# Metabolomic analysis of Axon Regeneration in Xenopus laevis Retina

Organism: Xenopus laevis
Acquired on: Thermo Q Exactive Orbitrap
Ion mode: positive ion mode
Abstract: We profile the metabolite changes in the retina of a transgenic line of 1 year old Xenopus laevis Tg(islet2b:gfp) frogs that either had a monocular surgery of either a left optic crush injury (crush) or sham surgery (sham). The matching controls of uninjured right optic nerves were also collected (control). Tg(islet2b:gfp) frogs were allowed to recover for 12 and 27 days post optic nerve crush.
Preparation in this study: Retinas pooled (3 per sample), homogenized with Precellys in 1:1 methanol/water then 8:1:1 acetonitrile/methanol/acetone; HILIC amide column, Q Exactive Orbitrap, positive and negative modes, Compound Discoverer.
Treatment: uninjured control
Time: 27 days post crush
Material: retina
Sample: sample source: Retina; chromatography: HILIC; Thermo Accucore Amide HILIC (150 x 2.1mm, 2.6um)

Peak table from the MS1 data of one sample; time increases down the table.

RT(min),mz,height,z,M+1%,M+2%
2.05,703.376,3.6e5,-,-,-
2.05,389.249,3.6e5,-,-,-
2.05,400.304,3.6e5,-,-,-
2.05,453.165,3.6e5,-,-,-
2.05,472.361,3.5e5,-,-,-
2.05,174.148,3.5e5,-,-,-
2.05,155.154,3.4e5,-,-,-
2.05,416.284,3.4e5,-,-,-
2.05,614.481,3.4e5,-,-,-
2.05,276.268,3.4e5,-,-,-
2.05,366.320,3.4e5,-,-,-
2.05,659.351,3.4e5,-,-,-
2.05,230.247,3.4e5,-,-,-
2.05,445.311,3.3e5,-,-,-
2.05,692.403,3.3e5,-,-,-
2.05,255.156,3.3e5,-,-,-
2.05,245.127,3.2e5,-,-,-
2.05,148.096,3.2e5,-,-,-
2.05,340.356,3.2e5,-,-,-
2.05,90.977,3.1e5,-,-,-
2.05,386.237,3.0e5,-,-,-
2.05,212.200,3.0e5,-,-,-
2.05,190.086,3.0e5,-,-,-
2.05,407.048,2.9e5,-,-,-
2.05,600.466,2.9e5,-,-,-
2.05,219.094,2.9e5,-,-,-
2.05,299.120,2.9e5,-,-,-
2.05,155.117,2.9e5,-,-,-
2.05,613.338,2.8e5,-,-,-
2.05,347.129,2.8e5,-,-,-
2.05,425.285,2.8e5,-,-,-
2.05,340.256,2.8e5,-,-,-
2.05,648.377,2.8e5,-,-,-
2.05,644.491,2.8e5,-,-,-
2.05,604.351,2.8e5,-,-,-
2.05,586.450,2.7e5,-,-,-
2.05,202.179,2.7e5,-,-,-
2.05,517.369,2.6e5,-,-,-
2.05,200.237,2.6e5,-,-,-
2.05,334.286,2.6e5,-,-,-
2.05,516.387,2.6e5,-,-,-
2.05,329.192,2.6e5,-,-,-
2.07,240.180,9.5e5,-,-,-
2.07,208.117,7.7e5,-,-,-
2.07,652.409,5.8e5,1,25,-
2.07,173.078,5.6e5,-,-,-
2.07,372.258,5.1e5,-,-,-
2.19,102.091,2.6e6,-,-,-
2.19,113.107,1.8e6,-,-,-
2.19,205.079,1.7e6,1,10,-
2.19,88.112,1.6e6,-,-,-
2.19,180.058,6.3e5,-,-,-
2.19,133.076,4.5e5,-,-,-
2.19,198.097,2.6e5,-,-,-
2.26,314.304,3.2e6,1,17,-
2.26,388.392,3.1e6,1,25,-
2.26,119.118,3.1e6,-,-,-
2.26,321.130,3.1e6,1,23,-
2.26,173.078,3.0e6,-,-,-
2.26,522.317,3.0e6,1,30,32
2.26,654.396,2.9e6,1,39,27
2.26,242.283,2.9e6,1,1,-
2.26,371.091,2.7e6,1,23,-
2.26,564.357,2.7e6,1,29,-
2.26,409.182,2.6e6,-,-,-
2.26,493.312,2.5e6,1,32,-
2.26,160.133,2.5e6,-,-,-
2.26,664.461,2.5e6,1,29,-
2.26,348.325,2.5e6,1,30,-
2.26,313.197,2.4e6,-,-,-
2.26,313.320,2.4e6,1,28,-
2.26,89.116,2.4e6,-,-,-
2.26,608.383,2.4e6,1,27,-
2.26,233.078,2.4e6,-,-,-
2.26,698.422,2.4e6,1,47,19
2.26,139.050,2.3e6,-,-,-
2.26,97.076,2.3e6,-,-,-
2.26,155.144,2.3e6,-,-,-
2.26,285.289,2.3e6,-,-,-
2.26,597.338,2.2e6,1,27,-
2.26,444.330,2.2e6,1,20,-
2.26,195.149,2.2e6,-,-,-
2.26,114.128,2.2e6,-,-,-
2.26,453.208,2.1e6,-,-,-
2.26,366.291,2.1e6,1,22,25
2.26,91.054,2.1e6,-,-,-
2.26,330.314,2.1e6,-,-,-
2.26,86.095,2.1e6,-,-,-
2.26,553.312,2.1e6,1,37,-
2.26,173.107,2.1e6,-,-,-
2.26,271.274,2.1e6,-,-,-
2.26,158.154,2.0e6,-,-,-
2.26,368.424,2.0e6,-,-,-
2.26,437.234,2.0e6,-,-,-
2.26,203.175,1.9e6,-,-,-
2.26,258.278,1.9e6,-,-,-
2.26,483.164,1.8e6,1,35,-
2.26,652.409,1.8e6,1,25,-
2.26,387.086,1.8e6,-,-,-
2.26,537.338,1.8e6,1,32,-
2.26,478.291,1.8e6,1,30,31
2.26,172.979,1.8e6,-,-,-
2.26,146.980,1.7e6,-,-,-
2.26,338.260,1.7e6,1,25,-
2.26,449.286,1.7e6,-,-,-
2.26,172.169,1.7e6,-,-,-
2.26,421.316,1.7e6,-,-,-
2.26,742.448,1.7e6,1,31,-
2.26,121.974,1.7e6,-,-,-
2.26,179.063,1.7e6,-,-,-
2.26,497.234,1.7e6,-,-,-
2.26,708.487,1.7e6,1,41,-
2.26,270.315,1.7e6,-,-,-
2.26,641.364,1.7e6,1,41,-
2.26,299.305,1.7e6,-,-,-
2.26,148.096,1.6e6,-,-,-
2.26,302.283,1.6e6,1,8,-
2.26,631.299,1.6e6,1,32,43
2.26,342.335,1.6e6,-,-,-
2.26,85.076,1.6e6,-,-,-
2.26,372.258,1.6e6,-,-,-
2.26,296.242,1.5e6,-,-,-
2.26,527.273,1.5e6,1,37,12
2.26,132.003,1.5e6,-,-,-
2.26,108.081,1.5e6,-,-,-
2.26,186.185,1.5e6,-,-,-
2.26,393.285,1.5e6,-,-,-
2.26,483.247,1.5e6,-,-,-
2.26,99.092,1.5e6,-,-,-
2.26,460.267,1.4e6,1,13,-
2.26,119.085,1.4e6,-,-,-
2.26,405.052,1.4e6,1,9,33
2.26,101.108,1.4e6,-,-,-
2.26,481.260,1.4e6,-,-,-
2.26,509.286,1.4e6,-,-,-
2.26,374.340,1.4e6,1,33,-
2.26,129.138,1.4e6,-,-,-
2.26,312.361,1.3e6,-,-,-
2.26,277.077,1.3e6,-,-,-
2.26,94.065,1.3e6,-,-,-
2.26,144.138,1.3e6,-,-,-
2.26,543.247,1.3e6,-,-,-
2.26,675.325,1.3e6,1,42,-
2.26,254.283,1.3e6,-,-,-
2.26,141.102,1.3e6,-,-,-
2.26,581.364,1.3e6,-,-,-
2.26,214.216,1.3e6,-,-,-
2.26,587.273,1.3e6,1,40,65
2.26,268.211,1.2e6,-,-,-
2.26,308.242,1.2e6,-,-,-
2.26,90.092,1.2e6,-,-,-
2.26,200.200,1.2e6,-,-,-
2.26,438.377,1.2e6,-,-,-
2.26,228.232,1.2e6,-,-,-
2.26,102.055,1.2e6,-,-,-
2.26,495.089,1.2e6,-,-,-
2.26,155.117,1.2e6,-,-,-
2.26,255.156,1.2e6,-,-,-
2.26,685.390,1.2e6,-,-,-
2.26,482.403,1.2e6,-,-,-
2.26,405.260,1.1e6,-,-,-
2.26,188.164,1.1e6,-,-,-
2.26,541.260,1.1e6,-,-,-
2.26,526.430,1.1e6,1,15,-
2.26,303.141,1.1e6,-,-,-
2.26,571.299,1.1e6,-,-,-
2.26,786.474,1.1e6,-,-,-
2.26,525.287,1.1e6,-,-,-
2.26,82.053,1.1e6,-,-,-
2.26,74.096,1.1e6,-,-,-
2.26,206.102,1.0e6,-,-,-
2.26,283.174,1.0e6,-,-,-
2.26,557.177,1.0e6,-,-,-
2.26,280.299,1.0e6,-,-,-
2.26,242.247,1.0e6,-,-,-
2.26,240.966,1.0e6,-,-,-
2.26,71.082,1.0e6,-,-,-
2.26,328.320,1.0e6,-,-,-
2.26,498.398,9.9e5,-,-,-
2.26,155.154,9.8e5,-,-,-
2.26,468.388,9.7e5,-,-,-
2.26,81.988,9.7e5,-,-,-
2.26,158.964,9.7e5,-,-,-
2.26,391.192,9.6e5,-,-,-
2.26,272.294,9.6e5,-,-,-
2.26,193.181,9.5e5,-,-,-
2.26,443.333,9.4e5,-,-,-
2.26,615.325,9.3e5,-,-,-
2.26,116.143,9.2e5,-,-,-
2.26,219.094,9.2e5,-,-,-
2.26,222.169,9.1e5,-,-,-
2.26,244.190,8.9e5,-,-,-
2.26,752.513,8.8e5,1,50,-
2.26,122.096,8.8e5,-,-,-
2.26,97.040,8.8e5,-,-,-
2.26,696.436,8.8e5,1,51,-
2.26,585.286,8.7e5,-,-,-
2.26,415.301,8.6e5,-,-,-
2.26,472.362,8.6e5,1,5,-
2.26,434.265,8.6e5,-,-,-
2.26,429.371,8.6e5,-,-,-
2.26,117.102,8.5e5,-,-,-
2.26,159.112,8.4e5,-,-,-
2.26,71.073,8.4e5,-,-,-
2.26,425.286,8.3e5,-,-,-
2.26,570.456,8.3e5,-,-,-
2.26,439.221,8.2e5,-,-,-
2.26,625.390,8.1e5,-,-,-
2.26,394.351,8.1e5,-,-,-
2.26,190.086,8.1e5,-,-,-
2.26,252.143,8.0e5,-,-,-
2.26,226.951,8.0e5,-,-,-
2.26,342.211,8.0e5,-,-,-
2.26,449.347,7.9e5,-,-,-
2.26,424.362,7.8e5,-,-,-
2.26,74.072,7.8e5,-,-,-
2.26,512.414,7.8e5,-,-,-
2.26,210.133,7.7e5,-,-,-
2.26,174.185,7.7e5,-,-,-
2.26,479.094,7.7e5,-,-,-
2.26,719.351,7.6e5,-,-,-
2.26,454.372,7.5e5,-,-,-
2.26,115.123,7.5e5,-,-,-
2.26,556.440,7.5e5,-,-,-
2.26,416.284,7.4e5,-,-,-
2.26,506.323,7.3e5,-,-,-
2.26,398.240,7.2e5,-,-,-
2.26,629.313,7.1e5,-,-,-
2.26,511.084,7.1e5,-,-,-
2.26,190.107,7.0e5,-,-,-
2.26,200.237,7.0e5,-,-,-
2.26,542.424,7.0e5,-,-,-
2.26,250.201,7.0e5,-,-,-
2.26,334.286,7.0e5,-,-,-
2.26,278.066,7.0e5,-,-,-
2.26,429.317,6.8e5,-,-,-
2.26,569.313,6.8e5,-,-,-
2.26,410.346,6.7e5,-,-,-
2.26,763.378,6.7e5,-,-,-
2.26,399.307,6.7e5,-,-,-
2.26,230.247,6.7e5,-,-,-
2.26,202.180,6.6e5,-,-,-
2.26,150.127,6.6e5,-,-,-
2.26,484.383,6.5e5,-,-,-
2.26,224.185,6.5e5,-,-,-
2.26,453.166,6.5e5,-,-,-
2.26,614.482,6.4e5,-,-,-
2.26,380.336,6.4e5,-,-,-
2.26,213.138,6.3e5,-,-,-
2.26,729.416,6.3e5,-,-,-
2.26,347.129,6.3e5,-,-,-
2.26,440.357,6.3e5,-,-,-
2.26,659.351,6.2e5,-,-,-
2.26,459.327,6.2e5,-,-,-
2.26,400.304,6.2e5,-,-,-
2.26,156.042,6.1e5,-,-,-
2.26,193.133,5.9e5,-,-,-
2.26,106.086,5.9e5,-,-,-
2.26,280.190,5.9e5,-,-,-
2.26,336.273,5.8e5,-,-,-
2.26,162.127,5.8e5,-,-,-
2.26,440.408,5.8e5,-,-,-
2.26,430.242,5.7e5,-,-,-
2.26,499.221,5.7e5,-,-,-
2.26,276.268,5.6e5,-,-,-
2.26,465.260,5.6e5,-,-,-
2.26,295.087,5.6e5,-,-,-
2.26,673.339,5.6e5,-,-,-
2.26,487.359,5.5e5,-,-,-
2.26,340.356,5.5e5,-,-,-
2.26,347.166,5.5e5,-,-,-
2.26,473.343,5.4e5,-,-,-
2.26,317.048,5.3e5,-,-,-
2.26,485.244,5.3e5,-,-,-
2.26,613.339,5.2e5,-,-,-
2.26,796.539,5.2e5,-,-,-
2.26,550.349,5.2e5,-,-,-
2.26,474.290,5.2e5,-,-,-
2.26,428.336,5.1e5,-,-,-
2.26,401.286,5.1e5,-,-,-
2.26,340.393,5.1e5,-,-,-
2.26,389.249,5.0e5,-,-,-
2.26,528.409,5.0e5,-,-,-
2.26,462.241,5.0e5,-,-,-
2.26,600.466,4.9e5,-,-,-
2.26,516.388,4.9e5,-,-,-
2.26,669.416,4.9e5,-,-,-
2.26,104.105,4.8e5,-,-,-
2.26,460.310,4.8e5,-,-,-
2.26,396.331,4.7e5,-,-,-
2.26,341.265,4.6e5,-,-,-
2.26,354.284,4.6e5,-,-,-
2.26,590.424,4.5e5,-,-,-
2.26,350.166,4.4e5,-,-,-
2.26,546.398,4.4e5,-,-,-
2.26,209.201,4.3e5,-,-,-
2.30,342.100,6.9e5,-,-,-
2.30,284.337,6.9e5,-,-,-
2.37,180.058,1.7e6,-,-,-
2.37,133.076,1.4e6,-,-,-
2.37,320.288,1.0e6,-,-,-
2.37,87.092,1.0e6,-,-,-
2.37,460.268,7.1e5,-,-,-
2.37,313.320,7.1e5,-,-,-
2.37,308.242,6.7e5,-,-,-
2.37,239.148,5.8e5,-,-,-
2.37,296.242,4.8e5,-,-,-
2.37,389.396,4.6e5,-,-,-
2.37,121.016,4.4e5,-,-,-
2.37,298.346,4.0e5,-,-,-
2.37,168.157,3.4e5,-,-,-
2.37,424.362,2.8e5,-,-,-
2.37,368.288,2.6e5,-,-,-
2.42,86.097,2.3e6,-,-,-
2.49,105.042,3.0e6,-,-,-
2.49,205.079,2.2e6,1,13,-
2.49,217.104,1.9e6,-,-,-
2.49,118.086,9.6e5,-,-,-
2.49,180.058,7.9e5,-,-,-
2.49,133.076,7.7e5,-,-,-
2.49,132.102,6.5e5,-,-,-
2.49,198.097,5.2e5,-,-,-
2.49,144.982,5.2e5,-,-,-
2.49,215.125,5.0e5,-,-,-
2.49,195.122,4.2e5,-,-,-
2.49,173.078,4.2e5,-,-,-
2.49,132.003,4.1e5,-,-,-
2.49,277.104,4.0e5,-,-,-
2.49,251.184,3.4e5,-,-,-
2.49,301.074,3.4e5,-,-,-
2.49,338.148,3.0e5,-,-,-
2.49,203.175,2.7e5,-,-,-
2.51,388.253,2.1e6,-,-,-
2.51,344.227,1.9e6,1,16,-
2.51,432.279,1.6e6,1,25,-
2.51,476.305,1.4e6,1,22,-
2.51,576.408,1.3e6,1,34,-
2.51,698.422,5.1e5,-,-,-
2.51,362.246,4.7e5,1,31,-
2.51,708.487,4.4e5,-,-,-
2.51,372.258,4.1e5,1,14,-
2.51,481.260,3.8e5,-,-,-
2.51,652.409,3.7e5,1,32,-
2.51,608.383,3.5e5,1,32,-
2.51,416.284,3.5e5,-,-,-
2.51,836.520,3.1e5,-,-,-
2.51,512.414,2.8e5,-,-,-
2.54,79.990,1.0e6,-,-,-
2.56,352.181,2.8e6,1,22,2
2.56,205.079,2.4e6,1,11,8
2.56,88.112,2.1e6,1,5,-
2.56,324.150,1.8e6,1,23,-
2.56,337.145,1.6e6,1,23,-
2.56,180.058,8.8e5,-,-,-
2.56,272.257,8.7e5,1,13,-
2.56,118.086,8.6e5,-,-,-
2.56,141.138,8.2e5,-,-,-
2.56,133.076,6.9e5,-,-,-
2.56,328.232,5.6e5,1,16,-
2.56,208.117,5.5e5,-,-,-
2.56,195.122,5.0e5,-,-,-
2.56,132.003,5.0e5,-,-,-
2.56,119.085,5.0e5,-,-,-
2.56,91.054,4.6e5,-,-,-
2.56,198.097,4.3e5,-,-,-
2.56,69.045,4.3e5,-,-,-
2.56,240.180,4.2e5,-,-,-
2.56,313.320,4.2e5,1,32,-
2.56,127.123,4.2e5,-,-,-
2.56,215.125,4.0e5,-,-,-
2.56,111.092,4.0e5,-,-,-
2.56,196.205,3.9e5,-,-,-
2.56,81.045,3.8e5,-,-,-
2.56,75.100,3.8e5,-,-,-
2.56,182.190,3.7e5,-,-,-
2.56,130.159,3.7e5,-,-,-
2.56,308.242,3.5e5,-,-,-
2.56,271.273,3.5e5,-,-,-
2.56,220.089,3.3e5,-,-,-
2.56,336.236,3.3e5,-,-,-
2.56,268.211,3.2e5,-,-,-
2.56,123.079,3.0e5,-,-,-
2.56,173.078,3.0e5,-,-,-
2.56,299.305,2.9e5,-,-,-
2.56,100.112,2.8e5,-,-,-
2.56,296.242,2.8e5,-,-,-
2.56,195.149,2.7e5,-,-,-
2.58,282.314,2.9e6,1,23,25
2.58,167.154,2.4e6,1,13,-
2.58,318.291,2.3e6,1,26,31
2.58,353.144,2.2e6,1,26,-
2.58,217.104,2.1e6,1,9,-
2.58,233.200,1.8e6,1,12,-
2.58,300.201,1.7e6,-,-,-
2.58,305.156,1.6e6,1,12,-
2.58,261.130,1.6e6,1,10,-
2.58,277.113,1.4e6,1,19,-
2.58,312.361,1.4e6,1,19,-
2.58,273.166,1.4e6,1,13,-
2.58,374.340,1.4e6,1,20,-
